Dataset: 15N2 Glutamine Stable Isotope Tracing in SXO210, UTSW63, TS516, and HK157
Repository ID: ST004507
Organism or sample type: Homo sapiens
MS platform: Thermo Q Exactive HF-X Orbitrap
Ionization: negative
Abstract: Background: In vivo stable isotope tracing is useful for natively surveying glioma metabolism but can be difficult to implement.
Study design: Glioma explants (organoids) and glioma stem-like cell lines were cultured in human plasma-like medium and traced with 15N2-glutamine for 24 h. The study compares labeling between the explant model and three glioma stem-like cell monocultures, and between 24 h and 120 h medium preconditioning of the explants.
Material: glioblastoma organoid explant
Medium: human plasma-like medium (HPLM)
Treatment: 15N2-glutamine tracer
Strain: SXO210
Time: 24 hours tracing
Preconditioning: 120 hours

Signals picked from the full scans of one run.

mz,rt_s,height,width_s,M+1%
154.965,461,1.2e5,32,-
320.072,461,1.2e5,5,-
149.045,461,1.1e5,9,-
88.025,461,1.1e5,13,-
310.125,461,9.7e4,7,-
304.027,461,9.3e4,7,-
233.978,461,8.3e4,31,-
411.972,461,8.1e4,7,-
253.914,461,6.1e4,5,-
173.000,461,5.1e4,32,-
373.045,461,4.7e4,16,-
88.042,462,3.7e5,10,-
171.006,462,2.5e5,9,-
336.047,462,1.9e5,6,-
298.114,462,1.8e5,5,-
166.013,462,1.7e5,7,-
127.897,462,1.2e5,30,-
223.028,462,1.2e5,39,-
318.096,462,1.1e5,9,-
152.996,462,9.7e4,8,-
288.997,462,8.1e4,7,-
213.007,462,8.0e4,9,-
251.918,462,6.5e4,5,-
256.991,462,6.0e4,23,-
333.047,463,5.3e5,8,13
194.906,463,4.6e5,37,-
188.021,463,4.6e5,9,-
109.041,463,4.1e5,10,-
112.051,463,3.1e5,13,-
91.030,463,2.3e5,6,-
124.015,463,2.1e5,8,-
190.018,463,1.9e5,9,-
107.036,463,1.6e5,9,-
134.036,463,1.5e5,19,-
123.056,463,1.3e5,15,-
191.056,463,1.2e5,8,-
203.994,463,1.2e5,7,-
148.051,463,1.2e5,19,-
413.071,463,1.1e5,5,-
338.984,463,1.0e5,16,-
88.056,463,9.6e4,11,-
165.005,463,9.5e4,19,-
130.041,463,8.4e4,22,-
135.045,463,8.2e4,13,-
289.995,463,8.1e4,13,-
94.030,463,7.9e4,24,-
164.979,464,6.8e5,8,8
165.058,464,6.3e5,8,-
121.054,464,1.9e5,21,-
176.009,464,1.7e5,6,-
119.037,464,1.4e5,6,-
173.830,464,1.3e5,6,-
165.034,464,1.0e5,7,-
211.001,464,6.4e4,7,-
215.039,464,4.7e4,10,-
165.015,465,5.7e5,15,-
165.016,465,5.0e5,6,-
265.148,465,3.6e5,30,-
292.072,465,3.5e5,8,-
214.783,465,3.4e5,5,-
330.861,465,2.0e5,5,-
171.833,465,1.8e5,6,-
332.859,465,1.6e5,3,-
163.062,465,6.9e4,15,-
108.021,465,4.6e4,10,-
254.882,467,9.2e5,5,-
174.827,467,6.6e5,6,-
80.965,467,6.4e5,5,-
140.071,467,5.3e5,6,-
167.836,467,4.2e5,6,-
216.780,467,3.2e5,3,-
137.940,467,2.9e5,41,-
212.786,467,2.6e5,5,-
184.061,467,2.3e5,6,-
77.040,467,2.0e5,11,-
208.878,467,1.6e5,17,-
294.069,467,1.4e5,9,-
327.181,467,1.3e5,6,-
323.037,467,9.6e4,9,-
99.020,467,9.2e4,15,-
172.832,468,9.5e5,6,-
134.865,468,6.6e5,6,-
176.826,468,5.3e5,5,-
169.833,468,4.2e5,5,-
152.883,468,3.0e5,5,-
134.866,468,2.8e5,7,-
136.863,468,2.2e5,7,-
77.040,468,2.1e5,6,-
150.886,468,2.0e5,6,-
248.054,468,1.8e5,19,-
361.007,468,1.8e5,14,-
286.772,468,1.7e5,5,-
283.029,468,1.6e5,11,-
300.749,468,1.4e5,5,-
243.087,468,9.9e4,19,-
202.998,468,8.6e4,6,-
269.212,468,7.3e4,17,-
242.103,468,6.7e4,13,-
210.874,468,5.9e4,8,-
146.867,469,5.1e5,11,-
